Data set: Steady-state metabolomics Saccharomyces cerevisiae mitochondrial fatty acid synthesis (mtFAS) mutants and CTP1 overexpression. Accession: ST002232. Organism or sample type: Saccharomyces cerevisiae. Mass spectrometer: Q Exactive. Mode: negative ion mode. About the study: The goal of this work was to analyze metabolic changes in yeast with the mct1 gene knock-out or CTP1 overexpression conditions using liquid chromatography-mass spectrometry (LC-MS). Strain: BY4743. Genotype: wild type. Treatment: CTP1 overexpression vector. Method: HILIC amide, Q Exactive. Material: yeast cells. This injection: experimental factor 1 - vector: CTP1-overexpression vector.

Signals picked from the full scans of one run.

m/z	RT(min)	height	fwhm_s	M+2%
98.956	1.08	5.5e6	3	-
115.921	1.08	4.3e6	1	-
98.025	1.08	4.1e6	6	-
78.959	1.08	4.0e6	1	-
146.046	1.08	3.7e6	2	-
117.929	1.08	3.3e6	5	-
176.998	1.09	4.9e6	2	-
156.057	1.10	6.6e6	3	-
82.030	1.10	3.5e6	1	-
138.971	1.10	3.5e6	2	-
283.264	1.10	3.4e6	5	-
128.036	1.11	2.5e7	5	-
136.892	1.11	1.5e7	1	-
135.895	1.11	5.5e6	2	32
234.820	1.11	3.8e6	1	-
82.030	1.12	4.0e6	1	-
83.025	1.14	1.4e7	4	-
91.030	1.16	2.4e7	5	-
237.089	1.16	7.0e6	1	-
182.047	1.16	5.2e6	3	-
252.100	1.16	4.5e6	1	-
141.021	1.16	4.2e6	1	-
82.041	1.16	4.2e6	3	-
82.030	1.16	4.1e6	2	-
223.074	1.16	4.0e6	1	-
228.089	1.16	3.8e6	3	-
117.021	1.16	3.2e6	1	-
118.041	1.17	2.2e7	3	-
83.025	1.17	2.1e7	1	-
107.045	1.17	1.5e7	3	-
82.030	1.17	5.5e6	2	-
82.041	1.17	5.5e6	2	-
134.895	1.18	1.9e7	1	-
259.839	1.18	1.2e7	1	-
179.883	1.18	5.4e6	1	-
136.892	1.18	5.1e6	1	-
144.057	1.21	2.4e7	2	-
105.046	1.21	2.1e7	1	-
148.052	1.21	2.1e7	2	-
92.026	1.21	2.0e7	1	-
